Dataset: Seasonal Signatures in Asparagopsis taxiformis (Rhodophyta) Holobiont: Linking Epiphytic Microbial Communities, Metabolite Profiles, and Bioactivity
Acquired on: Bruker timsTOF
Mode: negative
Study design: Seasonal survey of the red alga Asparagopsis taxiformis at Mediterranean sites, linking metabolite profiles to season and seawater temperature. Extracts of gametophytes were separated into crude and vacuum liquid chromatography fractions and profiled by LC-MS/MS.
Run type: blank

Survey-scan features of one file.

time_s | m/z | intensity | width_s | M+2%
646 | 726.625 | 2.5e3 | 56 | -
646 | 738.472 | 2.2e3 | 51 | -
646 | 718.607 | 1.8e3 | 37 | -
646 | 1173.760 | 1.8e3 | 21 | -
646 | 487.365 | 1.7e3 | 51 | -
648 | 654.302 | 6.0e4 | 11 | 5
648 | 618.484 | 4.8e4 | 76 | 13
648 | 239.078 | 3.9e4 | 78 | -
648 | 547.422 | 8.5e3 | 83 | 18
648 | 357.320 | 5.0e3 | 64 | -
648 | 525.310 | 4.1e3 | 80 | -
650 | 162.983 | 1.8e4 | 7 | -
650 | 831.675 | 7.8e3 | 78 | -
650 | 534.302 | 6.2e3 | 9 | -
650 | 366.166 | 5.1e3 | 67 | -
650 | 221.067 | 4.7e3 | 62 | -
650 | 237.099 | 1.9e3 | 78 | -
650 | 528.450 | 1.8e3 | 46 | -
652 | 785.669 | 2.9e4 | 59 | -
652 | 140.938 | 1.9e4 | 41 | -
652 | 138.940 | 1.8e4 | 44 | -
652 | 124.924 | 1.6e4 | 40 | -
652 | 126.922 | 1.5e4 | 40 | -
652 | 643.575 | 6.2e3 | 58 | -
652 | 549.383 | 5.5e3 | 69 | -
652 | 141.017 | 5.2e3 | 45 | -
652 | 241.075 | 4.5e3 | 74 | -
652 | 679.449 | 2.7e3 | 49 | -
652 | 605.446 | 2.3e3 | 58 | -
652 | 511.260 | 2.2e3 | 110 | -
653 | 617.482 | 9.2e4 | 76 | -
653 | 449.294 | 7.5e4 | 100 | -
653 | 663.488 | 6.1e3 | 97 | -
653 | 536.353 | 3.9e3 | 58 | -
653 | 737.469 | 3.7e3 | 53 | -
653 | 443.141 | 3.1e3 | 62 | -
653 | 367.162 | 2.7e3 | 79 | -
653 | 363.185 | 2.7e3 | 97 | -
653 | 578.515 | 2.4e3 | 14 | -
653 | 425.186 | 1.9e3 | 55 | -
653 | 628.524 | 1.7e3 | 42 | -
655 | 521.392 | 3.7e4 | 103 | -
655 | 689.579 | 2.7e4 | 72 | -
655 | 365.164 | 1.5e4 | 71 | -
655 | 677.449 | 8.5e3 | 51 | -
655 | 773.541 | 5.4e3 | 15 | -
655 | 501.417 | 4.1e3 | 64 | -
655 | 172.843 | 3.1e3 | 69 | -
655 | 591.430 | 1.8e3 | 40 | -
655 | 789.568 | 1.8e3 | 12 | -
655 | 654.604 | 1.8e3 | 44 | -
656 | 593.374 | 2.7e4 | 54 | -
656 | 161.100 | 9.2e3 | 47 | -
656 | 509.261 | 7.2e3 | 104 | -
656 | 240.079 | 6.5e3 | 77 | -
656 | 485.271 | 4.8e3 | 90 | -
656 | 539.326 | 4.8e3 | 58 | 23
656 | 680.620 | 4.5e3 | 57 | -
656 | 740.640 | 2.8e3 | 52 | -
656 | 731.627 | 2.1e3 | 53 | -
656 | 526.312 | 1.7e3 | 64 | -
656 | 196.843 | 1.7e3 | 25 | -
658 | 484.306 | 3.8e4 | 7 | -
658 | 282.280 | 3.4e4 | 10 | -
658 | 672.273 | 8.6e3 | 10 | -
658 | 381.374 | 3.7e3 | 90 | -
658 | 359.015 | 3.5e3 | 21 | -
658 | 763.513 | 2.4e3 | 20 | -
658 | 860.646 | 2.1e3 | 14 | -
658 | 613.505 | 2.0e3 | 44 | -
660 | 686.308 | 1.7e5 | 12 | 5
660 | 700.324 | 1.3e5 | 10 | 5
660 | 516.288 | 1.2e4 | 12 | -
660 | 640.302 | 8.2e3 | 12 | -
660 | 678.277 | 6.7e3 | 10 | -
660 | 476.276 | 6.0e3 | 12 | -
660 | 720.296 | 5.9e3 | 16 | -
660 | 627.520 | 4.1e3 | 46 | -
660 | 788.672 | 3.2e3 | 64 | -
660 | 814.640 | 3.0e3 | 14 | -
660 | 556.302 | 2.9e3 | 12 | -
660 | 380.714 | 2.8e3 | 40 | -
660 | 365.219 | 2.5e3 | 59 | -
660 | 550.385 | 2.5e3 | 62 | -
660 | 487.269 | 2.4e3 | 102 | -
660 | 405.037 | 2.4e3 | 9 | -
660 | 199.171 | 2.4e3 | 100 | -
660 | 332.294 | 2.2e3 | 7 | -
660 | 536.295 | 2.1e3 | 7 | -
660 | 288.779 | 2.0e3 | 35 | -
660 | 391.021 | 1.9e3 | 9 | -
660 | 763.577 | 1.8e3 | 64 | -
660 | 846.637 | 1.8e3 | 47 | -
660 | 1026.574 | 1.7e3 | 11 | -
660 | 710.263 | 1.7e3 | 14 | -
662 | 305.198 | 5.8e4 | 73 | -
662 | 715.609 | 1.4e4 | 59 | 28
662 | 690.580 | 9.4e3 | 81 | -
662 | 595.473 | 8.8e3 | 23 | -
662 | 496.282 | 5.6e3 | 9 | -
662 | 611.384 | 3.9e3 | 62 | -
662 | 598.542 | 3.7e3 | 18 | -
662 | 702.545 | 3.1e3 | 49 | -
662 | 759.617 | 3.0e3 | 72 | -
662 | 157.124 | 2.6e3 | 62 | -
662 | 874.662 | 2.4e3 | 13 | -
662 | 773.633 | 2.3e3 | 58 | -
662 | 456.269 | 1.9e3 | 9 | -
662 | 671.350 | 1.9e3 | 57 | -
664 | 116.929 | 1.7e5 | 40 | -
664 | 687.578 | 1.1e5 | 76 | -
664 | 529.463 | 6.5e4 | 30 | 8
664 | 117.929 | 2.2e4 | 38 | -
664 | 594.376 | 1.3e4 | 58 | -
664 | 114.934 | 9.9e3 | 45 | -
664 | 130.944 | 5.7e3 | 59 | -
664 | 678.451 | 5.3e3 | 51 | -
664 | 832.677 | 5.1e3 | 81 | -
664 | 761.577 | 4.2e3 | 67 | -
664 | 584.525 | 3.3e3 | 16 | -
664 | 657.335 | 2.3e3 | 62 | -
664 | 574.496 | 2.0e3 | 12 | -
664 | 171.139 | 2.0e3 | 24 | -
664 | 158.939 | 1.9e3 | 37 | -
664 | 172.911 | 1.8e3 | 52 | -
665 | 126.905 | 1.2e5 | 147 | -
665 | 579.358 | 2.4e4 | 88 | 20
665 | 813.572 | 2.0e4 | 14 | 20
665 | 799.557 | 1.4e4 | 14 | 18
665 | 789.529 | 6.8e3 | 16 | 44
665 | 664.490 | 3.2e3 | 91 | -
665 | 666.579 | 2.9e3 | 15 | -
665 | 555.267 | 2.9e3 | 102 | -
665 | 674.289 | 2.4e3 | 12 | -
667 | 307.196 | 5.4e3 | 65 | -
667 | 613.329 | 3.3e3 | 69 | -
667 | 753.551 | 2.8e3 | 18 | -
668 | 311.296 | 7.4e3 | 10 | -
668 | 723.454 | 3.6e3 | 90 | -
668 | 652.563 | 2.9e3 | 17 | -
668 | 531.373 | 2.0e3 | 53 | -
668 | 642.536 | 1.9e3 | 13 | -
669 | 127.001 | 3.1e3 | 41 | -
669 | 691.578 | 2.9e3 | 77 | -
669 | 735.527 | 2.5e3 | 72 | -
669 | 115.921 | 2.2e3 | 43 | -
669 | 292.892 | 2.0e3 | 23 | -
669 | 297.048 | 1.9e3 | 6 | -
670 | 100.934 | 1.1e4 | 72 | -
670 | 517.282 | 1.9e3 | 9 | -
671 | 863.588 | 4.1e3 | 15 | -
671 | 849.572 | 3.1e3 | 13 | -
671 | 833.677 | 2.5e3 | 37 | -
671 | 337.311 | 2.3e3 | 9 | -
671 | 839.542 | 1.9e3 | 15 | 66
672 | 325.010 | 3.6e3 | 9 | -
674 | 638.306 | 1.9e3 | 5 | -
674 | 101.934 | 1.7e3 | 32 | -
675 | 434.309 | 2.5e4 | 9 | -
675 | 343.021 | 3.2e3 | 7 | -
675 | 662.327 | 3.0e3 | 10 | -
675 | 232.925 | 2.6e3 | 39 | -
677 | 690.283 | 1.1e5 | 10 | 6
677 | 676.269 | 5.4e4 | 12 | -
677 | 284.260 | 3.3e4 | 12 | -
677 | 666.239 | 8.8e3 | 12 | 36
677 | 668.318 | 8.5e3 | 13 | -
677 | 682.333 | 5.7e3 | 14 | -
677 | 536.318 | 2.7e3 | 7 | -
677 | 570.243 | 1.9e3 | 7 | -
678 | 605.478 | 5.5e3 | 21 | -
680 | 591.463 | 7.7e3 | 16 | -
680 | 254.249 | 2.8e3 | 6 | -
683 | 686.308 | 1.6e5 | 12 | 6
683 | 700.324 | 8.1e4 | 13 | 7
683 | 658.277 | 3.1e4 | 8 | -
683 | 672.293 | 1.9e4 | 8 | -
683 | 680.318 | 1.3e4 | 10 | -
683 | 666.302 | 8.2e3 | 10 | -
683 | 640.302 | 6.9e3 | 13 | -
683 | 678.277 | 6.6e3 | 15 | -
683 | 496.282 | 4.3e3 | 13 | -
683 | 648.248 | 2.8e3 | 7 | -
683 | 556.301 | 2.6e3 | 13 | -
683 | 305.003 | 2.5e3 | 10 | -
683 | 488.259 | 2.3e3 | 6 | -
683 | 405.037 | 2.3e3 | 10 | -
684 | 516.288 | 9.2e3 | 14 | -
684 | 476.276 | 4.7e3 | 13 | -
684 | 345.016 | 2.5e3 | 8 | -
684 | 332.297 | 1.9e3 | 10 | -
685 | 391.021 | 2.4e3 | 11 | -
693 | 234.921 | 2.5e3 | 24 | -
695 | 376.856 | 2.6e3 | 16 | -
695 | 174.954 | 2.3e3 | 16 | -
696 | 236.916 | 2.6e4 | 19 | -
696 | 237.916 | 5.0e3 | 18 | -
696 | 154.948 | 4.5e3 | 23 | -
696 | 239.912 | 2.6e3 | 19 | -
696 | 174.887 | 2.4e3 | 19 | -
696 | 316.890 | 1.7e3 | 17 | -
698 | 378.852 | 2.8e3 | 14 | -
699 | 238.912 | 1.6e4 | 18 | -
699 | 118.925 | 9.9e3 | 15 | -
699 | 176.950 | 3.7e3 | 23 | -
699 | 121.030 | 1.8e3 | 15 | -
700 | 122.970 | 1.6e4 | 10 | -
700 | 318.885 | 7.0e3 | 11 | 57
700 | 135.895 | 5.0e3 | 17 | -
700 | 277.875 | 4.8e3 | 16 | -
700 | 240.908 | 4.6e3 | 16 | -
700 | 158.939 | 3.6e3 | 20 | -
700 | 298.879 | 3.6e3 | 12 | -
700 | 156.944 | 2.0e3 | 22 | -
700 | 382.841 | 1.7e3 | 8 | -
701 | 136.892 | 1.4e4 | 17 | -
701 | 178.945 | 8.9e3 | 13 | -
701 | 200.893 | 8.0e3 | 12 | -
701 | 180.941 | 5.4e3 | 12 | -
701 | 132.900 | 2.4e3 | 24 | -
701 | 300.875 | 2.4e3 | 12 | -
701 | 416.815 | 2.2e3 | 11 | -
703 | 134.895 | 3.9e4 | 19 | -
703 | 276.875 | 2.0e4 | 16 | -
703 | 278.872 | 4.4e3 | 13 | -
703 | 100.968 | 3.1e3 | 12 | -
703 | 137.892 | 1.8e3 | 12 | -
704 | 160.935 | 2.2e3 | 8 | -
705 | 198.897 | 4.8e3 | 25 | -
705 | 226.831 | 2.5e3 | 39 | -
706 | 196.902 | 4.0e3 | 45 | -
706 | 134.973 | 2.6e3 | 62 | -
708 | 354.856 | 3.2e3 | 23 | -
708 | 274.880 | 3.0e3 | 18 | -
708 | 119.947 | 2.1e3 | 14 | -
708 | 672.294 | 2.1e3 | 15 | -
710 | 180.927 | 2.7e3 | 27 | -
712 | 116.973 | 2.5e3 | 17 | -
713 | 352.862 | 6.9e3 | 19 | -
713 | 118.952 | 5.8e3 | 19 | -
713 | 286.891 | 5.5e3 | 16 | -
713 | 246.898 | 5.0e3 | 22 | -
713 | 248.895 | 1.8e3 | 16 | -
714 | 120.949 | 1.9e3 | 15 | -
715 | 498.820 | 1.9e3 | 14 | -
715 | 224.907 | 1.7e3 | 7 | -
717 | 392.856 | 4.2e3 | 22 | -
718 | 458.828 | 3.3e3 | 20 | -
718 | 288.888 | 1.7e3 | 16 | -
723 | 240.871 | 2.3e3 | 26 | -
723 | 115.921 | 2.0e3 | 24 | -
723 | 237.872 | 1.7e3 | 14 | -
726 | 194.906 | 3.3e4 | 66 | -
726 | 195.906 | 5.4e3 | 58 | -
726 | 244.875 | 4.6e3 | 49 | -
726 | 140.978 | 4.5e3 | 54 | -
726 | 456.804 | 2.8e3 | 40 | -
726 | 162.894 | 2.1e3 | 19 | -
726 | 840.700 | 1.9e3 | 30 | -
727 | 540.820 | 2.4e3 | 51 | -
727 | 192.912 | 2.1e3 | 52 | -
728 | 640.782 | 2.8e3 | 30 | -
729 | 390.832 | 2.6e3 | 45 | -
729 | 587.799 | 2.2e3 | 27 | -
729 | 771.743 | 1.8e3 | 19 | -
729 | 652.790 | 1.7e3 | 23 | -
730 | 294.904 | 2.3e4 | 43 | -
730 | 824.726 | 5.8e3 | 28 | -
730 | 579.812 | 4.6e3 | 24 | -
730 | 632.795 | 4.2e3 | 22 | -
730 | 416.900 | 3.3e3 | 39 | -
730 | 930.690 | 2.8e3 | 24 | -
730 | 310.935 | 2.7e3 | 68 | -
730 | 620.785 | 2.4e3 | 26 | -
730 | 738.758 | 1.9e3 | 19 | -
731 | 440.861 | 1.7e4 | 32 | -
731 | 312.915 | 1.3e4 | 49 | -
731 | 718.762 | 5.2e3 | 26 | -
731 | 456.835 | 4.6e3 | 39 | -
731 | 559.816 | 4.0e3 | 24 | -
731 | 665.781 | 3.6e3 | 23 | -
731 | 375.870 | 3.2e3 | 27 | -
731 | 284.868 | 3.1e3 | 42 | -
731 | 375.856 | 2.8e3 | 39 | -
731 | 246.943 | 2.5e3 | 56 | -
731 | 428.838 | 2.3e3 | 32 | -
731 | 395.851 | 1.9e3 | 29 | -
732 | 334.897 | 3.4e4 | 41 | -
732 | 367.883 | 1.0e4 | 28 | -
732 | 270.943 | 2.8e3 | 53 | -
732 | 350.840 | 2.7e3 | 41 | -
732 | 562.800 | 2.4e3 | 40 | -
732 | 726.750 | 1.7e3 | 16 | -
733 | 400.869 | 4.1e4 | 34 | -
733 | 228.932 | 2.3e4 | 55 | -
733 | 506.833 | 1.2e4 | 30 | -
733 | 612.798 | 1.1e4 | 30 | -
733 | 347.887 | 1.1e4 | 28 | -
733 | 546.826 | 5.5e3 | 31 | -
733 | 384.877 | 4.3e3 | 38 | -
733 | 685.776 | 2.8e3 | 22 | -
733 | 580.813 | 2.2e3 | 41 | -
733 | 482.872 | 2.2e3 | 35 | -
733 | 178.963 | 1.7e3 | 16 | -
734 | 206.950 | 1.6e4 | 57 | -
734 | 350.870 | 4.9e3 | 53 | -
734 | 176.896 | 3.8e3 | 67 | -
734 | 184.968 | 2.0e3 | 42 | -
734 | 474.848 | 1.9e3 | 45 | -
735 | 188.940 | 3.4e4 | 57 | -
735 | 100.986 | 1.2e4 | 68 | -
735 | 141.017 | 5.3e3 | 124 | -
735 | 673.767 | 2.4e3 | 25 | -
735 | 628.771 | 2.1e3 | 38 | -
736 | 144.976 | 1.7e4 | 59 | -
736 | 416.842 | 5.5e3 | 42 | -
736 | 522.807 | 2.9e3 | 35 | -
736 | 355.874 | 2.6e3 | 30 | -
736 | 373.886 | 2.2e3 | 38 | -
736 | 381.874 | 1.7e3 | 31 | -
737 | 408.856 | 3.2e3 | 33 | -
737 | 417.862 | 3.2e3 | 37 | -
737 | 156.921 | 1.7e3 | 49 | -
738 | 162.960 | 4.6e3 | 62 | -
738 | 376.907 | 3.8e3 | 58 | -
738 | 335.900 | 1.7e3 | 29 | -
740 | 310.878 | 3.9e3 | 54 | -
741 | 166.958 | 2.0e3 | 57 | -
742 | 434.855 | 3.2e3 | 74 | -
743 | 178.903 | 2.6e3 | 60 | -
743 | 436.843 | 2.1e3 | 55 | -
745 | 138.911 | 2.5e3 | 61 | -
745 | 370.873 | 2.3e3 | 49 | -
746 | 272.884 | 4.4e3 | 83 | -
748 | 330.880 | 1.8e3 | 39 | -
749 | 204.971 | 2.3e3 | 125 | -
750 | 364.877 | 1.8e3 | 35 | -
750 | 476.836 | 1.8e3 | 24 | -
751 | 224.916 | 2.0e3 | 63 | -
759 | 264.909 | 2.0e3 | 66 | -
765 | 154.947 | 1.9e3 | 64 | -
784 | 142.996 | 1.9e3 | 90 | -
802 | 217.003 | 2.8e3 | 44 | -
803 | 291.896 | 1.7e3 | 23 | -
805 | 364.874 | 1.9e3 | 58 | -
807 | 417.858 | 2.1e3 | 20 | -
808 | 306.898 | 1.7e3 | 48 | -
809 | 222.915 | 5.0e3 | 63 | -
809 | 156.943 | 1.9e3 | 46 | -
811 | 328.881 | 4.3e3 | 64 | -
811 | 500.815 | 2.0e3 | 76 | -
811 | 311.893 | 1.8e3 | 18 | -
813 | 394.851 | 4.1e3 | 53 | -
813 | 434.848 | 2.8e3 | 63 | -
814 | 288.887 | 2.7e3 | 47 | -
815 | 367.883 | 2.3e3 | 17 | -
815 | 397.861 | 1.7e3 | 17 | -
816 | 344.878 | 2.2e3 | 22 | -
817 | 612.797 | 2.1e3 | 40 | -
817 | 347.887 | 2.1e3 | 28 | -
817 | 522.807 | 1.7e3 | 15 | -
818 | 416.899 | 1.7e3 | 54 | -
819 | 440.861 | 5.2e3 | 42 | -
819 | 246.943 | 1.8e3 | 39 | -
820 | 144.965 | 4.1e3 | 13 | -
821 | 299.045 | 3.9e3 | 14 | -
822 | 221.068 | 6.3e3 | 12 | -
822 | 407.017 | 2.7e3 | 12 | -
822 | 339.003 | 1.8e3 | 8 | -
822 | 321.081 | 1.7e3 | 10 | -
824 | 239.078 | 3.4e4 | 11 | 10
824 | 261.060 | 8.5e3 | 12 | -
824 | 512.981 | 2.6e3 | 10 | -
824 | 472.989 | 1.8e3 | 9 | -
824 | 343.063 | 1.8e3 | 7 | -
825 | 293.176 | 6.3e4 | 6 | -
825 | 236.106 | 1.9e4 | 6 | -
825 | 221.155 | 1.0e4 | 6 | -
825 | 220.147 | 7.4e3 | 6 | -
825 | 315.158 | 5.4e3 | 6 | -
825 | 301.052 | 4.8e3 | 12 | -
825 | 355.150 | 3.0e3 | 5 | -
825 | 341.045 | 2.0e3 | 7 | -
830 | 244.906 | 3.5e3 | 51 | -
830 | 546.826 | 1.7e3 | 24 | -
830 | 350.840 | 1.7e3 | 31 | -
832 | 204.913 | 4.3e3 | 50 | -
832 | 456.835 | 2.1e3 | 46 | -
832 | 284.867 | 1.9e3 | 40 | -
834 | 156.921 | 2.1e3 | 53 | -
834 | 166.958 | 2.0e3 | 49 | -
835 | 277.184 | 8.3e3 | 7 | -
835 | 244.875 | 3.8e3 | 47 | -
835 | 209.155 | 3.2e3 | 4 | -
837 | 235.122 | 1.4e4 | 6 | -
837 | 221.155 | 9.7e3 | 6 | -
837 | 292.192 | 6.3e3 | 5 | -
837 | 265.148 | 2.8e3 | 5 | -
837 | 352.213 | 1.8e3 | 4 | -
837 | 392.855 | 1.8e3 | 40 | -
